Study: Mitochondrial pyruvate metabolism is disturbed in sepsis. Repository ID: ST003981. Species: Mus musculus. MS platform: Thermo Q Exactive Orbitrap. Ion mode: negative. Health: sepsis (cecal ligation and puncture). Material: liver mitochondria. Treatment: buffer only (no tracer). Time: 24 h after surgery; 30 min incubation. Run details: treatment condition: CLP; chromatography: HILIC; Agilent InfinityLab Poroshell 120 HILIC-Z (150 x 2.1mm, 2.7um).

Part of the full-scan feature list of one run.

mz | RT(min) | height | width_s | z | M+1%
570.522 | 33.62 | 5.3e5 | 45 | 1 | 44
468.453 | 33.65 | 6.3e5 | 47 | - | -
85.503 | 33.67 | 9.6e5 | 18 | - | -
564.475 | 33.67 | 6.6e5 | 33 | - | -
85.502 | 33.68 | 5.4e5 | 17 | - | -
507.380 | 33.68 | 4.7e5 | 114 | - | -
762.533 | 33.68 | 4.4e5 | 22 | - | -
392.363 | 33.69 | 4.5e5 | 17 | - | -
452.385 | 33.70 | 6.5e5 | 35 | 1 | 30
311.294 | 33.70 | 4.7e5 | 23 | - | -
492.405 | 33.72 | 7.6e5 | 18 | - | -
529.478 | 33.72 | 7.5e5 | 50 | - | -
504.429 | 33.72 | 4.5e5 | 55 | - | -
714.896 | 33.73 | 6.0e5 | 20 | 1 | 40
528.474 | 33.75 | 2.1e6 | 52 | - | -
868.518 | 33.77 | 8.8e5 | 21 | - | -
85.029 | 33.79 | 6.6e5 | 5 | - | -
578.346 | 33.80 | 9.5e5 | 85 | - | -
684.886 | 33.80 | 5.6e5 | 21 | 2 | 67
715.398 | 33.81 | 4.6e5 | 22 | - | -
408.347 | 33.88 | 6.0e5 | 17 | - | -
147.030 | 33.88 | 5.0e5 | 5 | - | -
130.944 | 33.89 | 1.3e7 | 9 | - | -
478.293 | 33.89 | 7.6e5 | 72 | - | -
212.070 | 33.91 | 5.9e5 | 16 | - | -
297.278 | 33.92 | 9.5e5 | 25 | - | -
130.944 | 33.93 | 1.3e7 | 5 | - | -
147.030 | 33.93 | 4.9e5 | 2 | - | -
346.284 | 33.94 | 8.1e5 | 13 | - | -
819.516 | 33.95 | 1.7e6 | 18 | 1 | 60
129.019 | 33.96 | 5.8e5 | 2 | - | -
843.516 | 34.00 | 7.6e5 | 27 | - | -
542.454 | 34.00 | 4.9e5 | 27 | - | -
130.944 | 34.02 | 1.1e7 | 3 | - | -
588.467 | 34.02 | 2.0e6 | 21 | 1 | 40
129.019 | 34.02 | 6.0e5 | 5 | - | -
147.030 | 34.04 | 5.7e5 | 9 | - | -
578.490 | 34.07 | 2.3e6 | 31 | - | -
594.485 | 34.09 | 6.4e5 | 25 | 1 | 39
141.017 | 34.10 | 1.2e7 | 17 | - | -
325.309 | 34.12 | 5.4e5 | 26 | - | -
116.928 | 34.17 | 4.3e6 | 11 | - | -
147.030 | 34.18 | 5.3e5 | 5 | - | -
130.944 | 34.20 | 1.2e7 | 5 | 1 | 1
161.045 | 34.20 | 8.1e6 | 59 | - | -
101.024 | 34.20 | 4.8e6 | 218 | - | -
116.928 | 34.20 | 4.5e6 | 9 | - | -
108.996 | 34.20 | 2.7e6 | 161 | - | -
579.494 | 34.23 | 8.9e5 | 28 | - | -
554.446 | 34.23 | 4.8e5 | 31 | - | -
96.960 | 34.25 | 1.1e6 | 34 | - | -
202.108 | 34.25 | 8.4e5 | 45 | - | -
169.017 | 34.28 | 1.9e6 | 43 | - | -
130.944 | 34.30 | 1.1e7 | 10 | - | -
212.070 | 34.33 | 4.7e5 | 10 | - | -
212.080 | 34.33 | 4.7e5 | 17 | - | -
117.056 | 34.34 | 1.0e6 | 46 | - | -
236.971 | 34.34 | 1.0e6 | 57 | - | -
111.082 | 34.34 | 4.4e5 | 51 | - | -
214.181 | 34.37 | 1.3e6 | 56 | - | -
147.030 | 34.37 | 5.5e5 | 12 | - | -
94.981 | 34.38 | 7.1e5 | 38 | - | -
174.113 | 34.38 | 4.6e5 | 40 | - | -
302.232 | 34.41 | 5.2e5 | 43 | - | -
186.973 | 34.41 | 5.1e5 | 24 | - | -
130.944 | 34.45 | 1.0e7 | 6 | - | -
116.928 | 34.45 | 4.8e6 | 8 | - | -
308.146 | 34.45 | 5.7e5 | 27 | - | -
147.030 | 34.45 | 4.6e5 | 8 | - | -
113.022 | 34.47 | 4.2e6 | 31 | - | -
172.958 | 34.47 | 5.2e5 | 19 | - | -
116.928 | 34.48 | 4.6e6 | 35 | - | -
155.002 | 34.48 | 1.9e6 | 25 | - | -
99.006 | 34.48 | 1.3e6 | 30 | - | -
183.027 | 34.48 | 6.0e5 | 21 | - | -
318.227 | 34.48 | 5.2e5 | 57 | - | -
171.027 | 34.48 | 4.9e5 | 23 | - | -
185.043 | 34.49 | 1.1e6 | 25 | - | -
87.045 | 34.52 | 1.2e7 | 3 | - | -
169.012 | 34.52 | 7.5e5 | 23 | - | -
204.970 | 34.53 | 5.1e5 | 10 | - | -
181.009 | 34.55 | 2.5e6 | 18 | - | -
235.017 | 34.55 | 8.5e5 | 10 | - | -
166.994 | 34.55 | 5.2e5 | 14 | - | -
246.980 | 34.56 | 9.0e5 | 10 | - | -
127.001 | 34.57 | 1.1e7 | 5 | - | -
303.004 | 34.57 | 1.3e6 | 9 | - | -
248.996 | 34.57 | 1.0e6 | 12 | - | -
116.972 | 34.57 | 7.7e5 | 24 | - | -
157.012 | 34.57 | 5.8e5 | 29 | - | -
317.019 | 34.59 | 7.1e5 | 9 | - | -
385.006 | 34.59 | 6.5e5 | 7 | - | -
263.011 | 34.60 | 4.8e6 | 13 | - | -
330.998 | 34.60 | 1.4e6 | 12 | 1 | 10
277.027 | 34.60 | 1.4e6 | 12 | 1 | 10
413.002 | 34.60 | 7.2e5 | 10 | - | -
169.048 | 34.61 | 3.5e6 | 32 | - | -
209.004 | 34.61 | 2.7e6 | 25 | - | -
210.999 | 34.61 | 1.1e6 | 53 | - | -
127.001 | 34.62 | 1.1e7 | 6 | 1 | 3
291.006 | 34.64 | 4.3e6 | 19 | 1 | 9
251.050 | 34.64 | 1.2e6 | 20 | 1 | 10
359.029 | 34.64 | 4.7e5 | 12 | - | -
276.991 | 34.64 | 4.5e5 | 16 | - | -
345.013 | 34.65 | 5.1e6 | 11 | 1 | 9
373.009 | 34.65 | 3.1e6 | 17 | 1 | 9
427.018 | 34.65 | 2.1e6 | 10 | 1 | 11
567.027 | 34.65 | 7.9e5 | 11 | 1 | 19
537.016 | 34.65 | 7.5e5 | 14 | 1 | 14
415.056 | 34.65 | 6.9e5 | 12 | - | -
387.024 | 34.66 | 1.3e7 | 16 | - | -
469.029 | 34.66 | 5.8e6 | 16 | 1 | 12
455.012 | 34.66 | 1.3e6 | 16 | 1 | 14
333.053 | 34.66 | 1.1e6 | 13 | - | -
485.023 | 34.66 | 9.4e5 | 10 | - | -
509.022 | 34.66 | 6.8e5 | 11 | 1 | 17
633.035 | 34.67 | 9.9e5 | 12 | - | -
715.037 | 34.68 | 6.0e5 | 10 | 1 | 20
551.032 | 34.69 | 2.2e6 | 13 | 1 | 15
388.028 | 34.69 | 1.4e6 | 16 | - | -
127.997 | 34.69 | 5.3e5 | 25 | - | -
141.014 | 34.75 | 9.4e5 | 7 | - | -
161.046 | 34.77 | 8.6e6 | 63 | - | -
130.944 | 34.77 | 7.7e6 | 6 | - | -
99.009 | 34.79 | 9.1e5 | 116 | - | -
87.045 | 34.83 | 9.8e6 | 2 | - | -
130.944 | 34.86 | 7.5e6 | 4 | - | -
320.995 | 34.89 | 5.9e5 | 18 | - | -
141.020 | 34.91 | 6.7e5 | 8 | - | -
130.944 | 34.94 | 7.3e6 | 2 | - | -
462.088 | 34.94 | 1.0e6 | 17 | 1 | 26
365.030 | 34.95 | 1.7e6 | 18 | - | -
283.027 | 34.97 | 4.6e6 | 19 | 1 | 5
447.034 | 34.97 | 7.9e5 | 16 | 1 | 20
87.045 | 34.98 | 8.9e6 | 2 | - | -
284.028 | 34.98 | 5.3e5 | 17 | - | -
87.045 | 35.01 | 8.5e6 | 3 | - | -
202.026 | 35.03 | 2.4e6 | 21 | - | -
113.024 | 35.03 | 2.4e6 | 254 | - | -
87.045 | 35.04 | 9.3e6 | 56 | - | -
174.002 | 35.07 | 4.6e5 | 21 | - | -
130.944 | 35.08 | 8.0e6 | 9 | 1 | 1
299.005 | 35.08 | 4.2e6 | 32 | 1 | 9
156.991 | 35.08 | 2.0e6 | 45 | - | -
187.010 | 35.08 | 1.6e6 | 21 | 1 | 6
269.012 | 35.08 | 6.8e5 | 21 | 1 | 16
173.104 | 35.08 | 5.0e5 | 23 | - | -
236.992 | 35.08 | 4.5e5 | 21 | - | -
359.013 | 35.09 | 5.9e5 | 20 | - | -
381.008 | 35.10 | 9.5e5 | 26 | 1 | 13
116.929 | 35.16 | 3.9e6 | 13 | - | -
220.995 | 35.16 | 6.8e5 | 40 | - | -
189.008 | 35.16 | 6.7e5 | 28 | - | -
284.989 | 35.16 | 5.4e5 | 35 | - | -
99.009 | 35.20 | 7.2e5 | 3 | - | -
235.998 | 35.22 | 1.5e6 | 26 | - | -
189.979 | 35.22 | 1.1e6 | 36 | - | -
263.993 | 35.27 | 4.4e6 | 28 | - | -
291.988 | 35.27 | 8.5e5 | 31 | - | -
374.991 | 35.27 | 7.1e5 | 29 | - | -
398.981 | 35.27 | 4.7e5 | 76 | - | -
202.987 | 35.28 | 2.1e6 | 49 | - | -
230.979 | 35.28 | 8.1e5 | 28 | - | -
221.983 | 35.30 | 3.1e6 | 27 | - | -
207.967 | 35.30 | 1.7e6 | 29 | - | -
314.977 | 35.31 | 1.0e6 | 31 | - | -
231.978 | 35.32 | 8.5e5 | 34 | - | -
232.975 | 35.32 | 1.2e7 | 33 | 1 | 7
158.939 | 35.32 | 4.7e6 | 17 | 1 | 3
116.929 | 35.32 | 4.1e6 | 6 | - | -
249.977 | 35.32 | 3.1e6 | 30 | 1 | 7
201.957 | 35.32 | 4.7e5 | 35 | - | -
392.963 | 35.37 | 7.8e5 | 41 | - | -
218.959 | 35.39 | 6.3e5 | 30 | - | -
393.962 | 35.40 | 1.1e6 | 52 | - | -
399.978 | 35.40 | 5.8e5 | 87 | - | -
158.939 | 35.46 | 5.4e6 | 41 | - | -
99.009 | 35.60 | 8.6e5 | 26 | - | -
236.971 | 35.61 | 9.6e6 | 29 | - | -
116.929 | 35.61 | 5.2e6 | 16 | - | -
236.971 | 35.68 | 9.4e6 | 6 | - | -
113.024 | 35.68 | 2.2e6 | 5 | - | -
113.024 | 35.72 | 2.3e6 | 4 | - | -
161.046 | 35.76 | 6.9e6 | 34 | - | -
130.944 | 35.86 | 6.6e6 | 42 | - | -
116.928 | 35.90 | 6.2e6 | 18 | - | -
130.944 | 35.91 | 6.5e6 | 5 | - | -
116.928 | 35.95 | 5.9e6 | 2 | - | -
116.929 | 36.01 | 6.5e6 | 6 | - | -
116.928 | 36.09 | 6.8e6 | 2 | - | -
116.928 | 36.18 | 7.6e6 | 4 | - | -
130.944 | 36.18 | 6.2e6 | 14 | - | -
100.934 | 36.36 | 4.1e6 | 41 | - | -
116.929 | 36.37 | 8.0e6 | 7 | - | -
116.929 | 36.40 | 8.5e6 | 4 | - | -
115.921 | 36.50 | 1.3e7 | 4 | - | -
116.929 | 36.63 | 7.5e6 | 3 | - | -
116.929 | 36.75 | 8.8e6 | 4 | - | -
116.928 | 36.78 | 9.6e6 | 3 | - | -
116.928 | 36.86 | 8.5e6 | 5 | - | -
115.921 | 36.98 | 1.0e7 | 3 | - | -
